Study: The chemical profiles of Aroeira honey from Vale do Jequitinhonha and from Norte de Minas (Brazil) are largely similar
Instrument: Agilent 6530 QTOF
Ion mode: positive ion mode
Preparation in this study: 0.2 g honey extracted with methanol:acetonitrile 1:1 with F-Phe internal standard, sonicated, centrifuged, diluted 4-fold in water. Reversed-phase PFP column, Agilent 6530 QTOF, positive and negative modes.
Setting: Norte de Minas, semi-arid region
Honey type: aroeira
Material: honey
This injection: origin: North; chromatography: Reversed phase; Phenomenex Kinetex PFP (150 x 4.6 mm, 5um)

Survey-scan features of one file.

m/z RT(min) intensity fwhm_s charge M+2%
207.032 4.36 1.1e3 15 - -
107.068 4.36 1.0e3 4 - -
122.097 4.37 2.4e3 7 - -
134.942 4.38 1.0e3 8 - -
236.149 4.39 1.0e3 8 - -
350.083 4.39 9.9e2 10 - -
339.127 4.41 1.7e3 24 - -
254.994 4.41 1.0e3 10 - -
110.070 4.42 1.1e3 5 - -
143.036 4.42 1.0e3 3 - -
140.956 4.46 2.4e3 72 - -
110.009 4.47 1.4e3 7 - -
193.930 4.48 1.7e3 36 - -
204.057 4.48 9.5e2 16 - -
407.117 4.49 1.0e3 4 - -
152.984 4.49 1.6e3 5 - -
216.123 4.49 1.2e3 6 - -
146.082 4.49 1.0e3 5 - -
196.954 4.49 9.8e2 8 - -
170.995 4.50 9.8e2 5 - -
132.102 4.51 2.1e3 14 - -
216.944 4.51 9.7e2 3 - -
126.056 4.52 9.9e2 14 - -
198.933 4.53 1.2e3 6 - -
218.931 4.53 1.2e3 20 - -
141.958 4.53 1.1e3 13 - -
137.965 4.54 1.1e3 13 - -
109.944 4.55 2.2e3 3 - -
122.096 4.55 2.0e3 3 - -
279.161 4.55 1.5e3 17 - -
125.929 4.55 1.2e3 4 - -
441.802 4.56 1.4e3 62 - -
382.148 4.57 1.5e3 41 - -
174.993 4.57 1.3e3 13 - -
109.102 4.57 9.7e2 6 - -
265.025 4.59 1.3e3 9 - -
113.060 4.59 1.2e3 4 - -
923.013 4.60 4.2e3 36 1 -
943.992 4.60 1.2e3 6 - -
301.201 4.60 1.1e3 6 - -
316.994 4.63 1.6e3 7 - -
315.157 4.65 1.5e3 25 - -
297.241 4.66 1.6e3 23 - -
245.079 4.66 1.0e3 4 - -
135.083 4.66 1.0e3 4 - -
111.045 4.66 1.3e3 10 - -
125.929 4.66 1.1e3 5 - -
119.036 4.66 1.0e3 4 - -
198.929 4.67 1.2e3 4 - -
393.298 4.68 1.7e3 41 - -
160.133 4.68 1.2e3 7 - -
414.273 4.69 1.5e3 11 - -
216.126 4.69 9.9e2 13 - -
174.991 4.71 1.2e3 7 - -
105.034 4.71 1.1e3 22 - -
132.100 4.72 9.8e2 5 - -
326.178 4.74 1.8e3 3 - -
175.920 4.74 1.5e3 20 - -
154.974 4.74 1.1e3 8 - -
207.030 4.76 1.1e3 11 - -
152.904 4.76 2.9e3 134 - -
122.055 4.77 1.1e3 14 - -
106.973 4.78 1.0e3 19 - -
248.151 4.79 1.3e3 15 - -
198.933 4.79 1.0e3 4 - -
344.186 4.79 9.5e2 4 - -
298.131 4.80 1.4e3 7 - -
300.146 4.80 1.2e3 4 - -
309.122 4.80 1.2e3 17 - -
112.957 4.81 1.3e3 6 - -
114.948 4.81 1.3e3 8 - -
243.942 4.81 1.0e3 26 - -
414.270 4.82 1.4e3 57 - -
120.907 4.82 1.1e3 6 - -
174.993 4.82 9.6e2 7 - -
122.966 4.82 1.9e3 40 - -
328.130 4.82 1.6e3 23 - -
236.149 4.82 9.8e2 28 - -
157.007 4.85 1.3e3 8 - -
223.065 4.85 9.9e2 10 - -
219.078 4.85 9.9e2 9 - -
128.071 4.85 9.6e2 15 - -
280.118 4.86 2.2e3 11 - -
282.133 4.86 1.6e3 7 - -
148.040 4.86 1.3e3 5 - -
218.932 4.86 9.7e2 18 - -
237.088 4.87 2.9e3 9 - -
279.157 4.87 1.5e3 11 - -
124.937 4.87 9.7e2 7 - -
193.930 4.88 1.6e3 39 - -
137.061 4.88 1.4e3 2 - -
128.050 4.89 1.3e3 7 - -
441.303 4.89 1.1e3 5 - -
149.061 4.90 1.5e3 8 - -
300.143 4.91 1.0e3 10 - -
132.102 4.92 2.6e3 13 - -
280.120 4.92 1.9e3 15 - -
167.036 4.92 9.7e2 5 - -
345.138 4.93 3.6e3 23 - -
308.114 4.93 2.6e3 23 - -
441.298 4.93 9.8e2 38 - -
339.127 4.94 1.2e3 21 - -
265.025 4.96 1.6e3 25 - -
367.121 4.97 1.2e3 6 - -
138.081 4.97 1.0e3 9 - -
300.145 4.98 1.4e3 12 - -
174.991 4.98 1.2e3 7 - -
216.122 4.98 1.1e3 22 - -
365.106 4.98 2.8e3 12 - -
282.133 4.98 1.9e3 11 - -
279.160 4.98 1.4e3 13 - -
122.067 4.98 1.4e3 7 - -
311.114 4.98 1.2e3 7 - -
297.242 4.98 1.1e3 2 - -
100.933 4.99 2.2e3 58 - -
110.070 4.99 1.7e3 20 - -
105.043 4.99 1.6e3 8 - -
298.128 4.99 1.1e3 11 - -
107.050 5.00 4.1e3 8 - -
109.065 5.00 3.2e3 9 - -
103.054 5.00 2.5e3 6 - -
138.060 5.00 1.0e3 9 - -
329.085 5.01 3.3e3 10 - -
128.951 5.01 2.8e3 54 - -
316.139 5.01 1.4e3 10 - -
318.004 5.01 1.4e3 8 - -
226.046 5.01 1.1e3 8 - -
118.066 5.02 3.9e3 7 - -
366.115 5.02 3.2e3 12 - -
108.082 5.02 1.5e3 8 - -
316.997 5.02 1.2e3 12 - -
220.028 5.03 1.9e3 8 - -
204.064 5.03 1.4e3 6 - -
233.135 5.03 1.3e3 6 - -
311.129 5.03 1.0e3 3 - -
230.143 5.03 1.7e3 5 - -
232.153 5.04 2.7e3 5 - -
122.024 5.04 2.1e3 8 - -
100.957 5.04 2.0e3 7 - -
104.009 5.04 1.2e3 12 - -
393.298 5.05 1.4e3 15 - -
309.121 5.06 1.1e3 8 - -
275.111 5.07 1.6e3 12 - -
250.165 5.08 1.1e3 11 - -
429.240 5.09 9.8e2 3 - -
142.906 5.09 9.6e2 4 - -
140.957 5.10 2.3e3 45 - -
144.102 5.10 1.3e3 15 - -
168.948 5.10 1.2e3 2 - -
230.140 5.11 2.7e3 41 - -
316.994 5.11 1.4e3 17 - -
143.033 5.13 1.3e3 15 - -
248.151 5.14 1.3e3 11 - -
301.090 5.14 1.1e3 10 - -
114.950 5.14 1.1e3 10 - -
382.147 5.14 1.6e3 21 - -
180.977 5.14 1.0e3 4 - -
295.159 5.16 1.6e3 38 - -
273.187 5.16 9.6e2 3 - -
277.148 5.17 4.3e3 19 - -
391.285 5.17 2.2e3 34 - -
297.238 5.17 1.3e3 9 - -
255.270 5.17 1.2e3 17 - -
223.065 5.17 1.0e3 4 - -
258.135 5.18 2.3e3 22 - -
234.149 5.18 1.8e3 37 - -
149.060 5.18 1.5e3 7 - -
152.981 5.20 2.0e3 21 - -
279.158 5.20 1.1e3 7 - -
233.135 5.20 1.1e3 6 - -
105.034 5.21 1.2e3 11 - -
127.038 5.21 1.2e3 13 - -
141.959 5.22 1.2e3 16 - -
189.067 5.22 1.1e3 4 - -
107.049 5.22 9.9e2 5 - -
216.124 5.23 1.1e3 12 - -
232.134 5.25 4.0e3 12 1 -
506.187 5.25 3.4e3 11 1 -
141.956 5.25 1.1e3 4 - -
109.101 5.25 9.6e2 13 - -
244.942 5.26 2.0e3 50 - -
122.968 5.26 1.5e3 22 - -
296.113 5.26 1.4e3 9 - -
273.184 5.27 9.8e2 29 - -
137.964 5.28 1.5e3 11 - -
316.998 5.28 1.0e3 7 - -
279.159 5.30 1.6e3 7 - -
527.187 5.30 1.5e3 9 1 -
393.299 5.30 1.3e3 11 - -
141.003 5.31 1.9e3 122 - -
329.173 5.32 1.6e3 34 - -
297.241 5.32 1.5e3 20 - -
130.066 5.32 1.4e3 6 - -
122.970 5.32 1.3e3 8 - -
126.968 5.32 1.0e3 18 - -
142.946 5.32 1.0e3 5 - -
161.059 5.33 1.3e3 5 - -
223.063 5.33 1.2e3 6 - -
419.317 5.33 9.5e2 19 - -
315.156 5.34 1.2e3 16 - -
175.087 5.35 1.6e3 6 - -
309.126 5.35 1.1e3 9 - -
158.061 5.35 1.0e3 9 - -
167.033 5.35 9.9e2 23 - -
241.156 5.36 3.3e3 29 - -
125.024 5.36 1.2e3 6 - -
113.002 5.37 1.0e3 9 - -
111.044 5.38 1.1e3 9 - -
207.031 5.39 1.0e3 14 - -
149.061 5.41 1.4e3 4 - -
252.124 5.41 1.1e3 7 - -
128.050 5.42 1.7e3 7 - -
284.149 5.42 1.2e3 3 - -
245.079 5.42 9.6e2 9 - -
233.158 5.43 2.5e3 7 - -
178.099 5.43 1.2e3 9 - -
315.160 5.43 1.2e3 5 - -
259.071 5.43 1.0e3 5 - -
118.066 5.44 1.4e3 8 - -
114.948 5.44 1.0e3 15 - -
237.087 5.45 3.0e3 7 - -
148.041 5.45 1.0e3 4 - -
135.045 5.45 1.0e3 7 - -
207.034 5.45 9.6e2 3 - -
478.391 5.46 1.3e3 5 - -
133.928 5.47 1.9e3 13 - -
391.289 5.47 1.5e3 4 - -
218.933 5.47 9.9e2 6 - -
365.107 5.48 1.3e3 19 - -
141.958 5.48 1.0e3 7 - -
329.176 5.49 1.3e3 5 - -
297.239 5.49 1.3e3 6 - -
109.028 5.49 1.2e3 7 - -
265.026 5.50 1.1e3 8 - -
344.131 5.50 9.5e2 9 - -
316.996 5.51 1.3e3 31 - -
441.801 5.51 1.1e3 10 - -
110.071 5.53 1.8e3 15 - -
149.064 5.53 1.4e3 3 - -
221.093 5.54 1.3e3 6 - -
306.082 5.54 1.3e3 5 - -
315.158 5.54 1.1e3 3 - -
291.072 5.55 1.5e3 5 - -
412.219 5.56 3.8e3 7 1 -
138.964 5.56 2.4e3 32 - -
405.127 5.56 1.4e3 7 - -
365.133 5.56 1.3e3 6 - -
219.048 5.56 1.2e3 20 - -
309.125 5.56 1.1e3 5 - -
276.144 5.57 1.4e3 3 - -
159.028 5.57 1.3e3 4 - -
263.105 5.57 9.6e2 3 - -
297.243 5.57 1.3e3 6 - -
216.122 5.59 1.0e3 7 - -
105.071 5.59 9.6e2 14 - -
251.167 5.61 1.6e3 8 - -
121.099 5.61 9.7e2 11 - -
102.128 5.62 2.7e3 23 - -
241.944 5.62 2.4e3 82 - -
122.068 5.62 1.3e3 4 - -
206.093 5.62 1.1e3 5 - -
136.062 5.62 1.1e3 4 - -
103.055 5.63 1.6e3 4 - -
162.104 5.63 4.3e3 4 - -
121.029 5.63 2.2e3 9 - -
134.941 5.63 1.2e3 5 - -
315.157 5.63 1.2e3 4 - -
162.132 5.63 1.1e3 6 - -
132.003 5.63 1.0e3 8 - -
120.082 5.63 1.0e3 7 - -
116.070 5.63 1.0e3 8 - -
152.107 5.63 1.0e3 5 - -
234.151 5.64 2.2e3 11 - -
149.061 5.64 1.5e3 10 - -
193.929 5.64 1.2e3 22 - -
104.009 5.66 1.3e3 13 - -
297.239 5.66 1.2e3 11 - -
160.113 5.66 9.8e2 17 - -
339.154 5.67 1.6e3 4 - -
148.041 5.67 1.0e3 4 - -
167.034 5.67 9.6e2 8 - -
127.073 5.68 1.3e3 18 - -
270.134 5.68 2.4e3 24 - -
114.066 5.68 1.3e3 17 - -
174.992 5.70 1.4e3 9 - -
147.066 5.70 9.9e2 4 - -
130.066 5.71 1.6e3 7 - -
150.113 5.71 1.4e3 14 - -
232.202 5.72 1.0e3 5 - -
140.955 5.74 1.7e3 13 - -
122.969 5.74 1.7e3 6 - -
478.389 5.75 3.7e3 6 1 -
231.077 5.75 1.7e3 6 - -
141.959 5.75 1.4e3 46 - -
126.947 5.75 9.9e2 7 - -
241.153 5.76 1.5e3 5 - -
506.421 5.76 1.0e3 4 1 -
366.264 5.77 1.8e3 6 - -
139.006 5.77 1.1e3 7 - -
458.421 5.78 9.8e2 3 - -
170.996 5.79 1.3e3 46 - -
253.126 5.80 1.8e3 14 - -
243.942 5.80 9.8e2 6 - -
124.962 5.81 1.0e3 10 - -
126.967 5.81 1.0e3 21 - -
309.125 5.81 9.7e2 5 - -
140.959 5.83 1.6e3 8 - -
414.275 5.83 1.0e3 4 - -
315.156 5.83 9.8e2 5 - -
234.158 5.84 2.3e3 10 - -
149.057 5.84 1.2e3 10 - -
254.139 5.84 1.1e3 5 - -
180.975 5.84 9.6e2 7 - -
110.007 5.84 1.6e3 3 - -
122.969 5.84 1.4e3 4 - -
122.055 5.84 1.2e3 7 - -
218.933 5.84 1.2e3 7 - -
133.065 5.85 1.0e3 6 - -
100.934 5.86 2.1e3 9 - -
204.058 5.86 1.2e3 10 - -
130.123 5.86 9.7e2 5 - -
252.169 5.87 1.3e3 15 - -
214.145 5.88 1.5e3 6 - -
102.945 5.89 1.0e3 8 - -
322.130 5.90 2.3e3 5 - -
112.957 5.90 1.8e3 9 - -
445.796 5.90 1.6e3 34 - -
146.063 5.90 1.0e3 5 - -
297.244 5.91 1.1e3 4 - -
121.029 5.92 2.5e3 7 - -
543.179 5.92 2.0e3 4 - -
263.096 5.92 1.9e3 4 - -
339.154 5.92 1.8e3 5 - -
279.160 5.92 1.3e3 15 - -
338.197 5.93 2.2e3 5 1 -
138.964 5.93 1.9e3 37 - -
140.957 5.93 1.8e3 28 - -
393.297 5.93 1.4e3 12 - -
142.948 5.93 1.1e3 18 - -
255.269 5.93 1.0e3 4 - -
399.139 5.93 1.0e3 7 - -
132.047 5.93 9.9e2 3 - -
104.009 5.94 1.2e3 4 - -
160.076 5.95 3.4e3 5 - -
219.047 5.95 1.0e3 6 - -
351.121 5.95 1.2e3 4 - -
154.976 5.95 1.1e3 7 - -
126.056 5.96 1.8e3 4 - -
382.148 5.96 1.7e3 42 - -
116.933 5.96 1.0e3 5 - -
130.065 5.96 1.0e3 8 - -
234.156 5.97 2.9e3 13 - -
297.238 5.97 1.0e3 5 - -
214.144 5.98 1.7e3 16 - -
365.106 5.98 1.6e3 16 - -
132.102 5.98 1.3e3 4 - -
131.930 5.99 4.0e3 135 - -
175.920 6.00 1.3e3 7 - -
111.044 6.00 1.1e3 12 - -
441.802 6.01 1.3e3 37 - -
234.907 6.01 1.1e3 13 - -
130.121 6.01 9.7e2 9 - -
108.081 6.01 9.6e2 4 - -
329.174 6.02 1.2e3 18 - -
109.943 6.02 1.1e3 14 - -
190.145 6.03 1.9e3 3 - -
176.093 6.04 1.7e3 24 - -
122.056 6.04 1.1e3 14 - -
322.132 6.04 9.9e2 4 - -
414.270 6.06 1.3e3 9 - -
265.024 6.06 1.7e3 47 - -
316.994 6.06 1.1e3 13 - -
393.297 6.07 1.3e3 8 - -
116.931 6.08 1.6e3 42 - -
511.194 6.09 3.1e3 4 1 -
250.215 6.09 1.2e3 4 - -
493.185 6.09 9.8e2 4 - -
121.029 6.10 2.1e3 4 - -
279.158 6.11 1.4e3 11 - -
152.058 6.11 1.1e3 10 - -
309.121 6.11 1.2e3 13 - -
279.161 6.12 1.5e3 17 - -
308.113 6.12 1.1e3 6 - -
154.976 6.12 1.0e3 16 - -
207.033 6.12 1.0e3 22 - -
236.150 6.12 9.6e2 29 - -
126.948 6.13 1.0e3 7 - -
413.224 6.13 1.0e3 11 - -
234.153 6.14 2.0e3 11 - -
144.102 6.14 1.0e3 20 - -
121.101 6.14 9.7e2 17 - -
120.907 6.14 9.6e2 10 - -
194.118 6.15 3.2e3 31 - -
309.127 6.15 1.0e3 4 - -
216.978 6.16 1.1e3 7 - -
490.194 6.17 1.9e3 8 - -
223.063 6.17 1.0e3 6 - -
315.159 6.17 1.4e3 38 - -
136.063 6.17 1.3e3 8 - -
122.054 6.17 9.5e2 4 - -
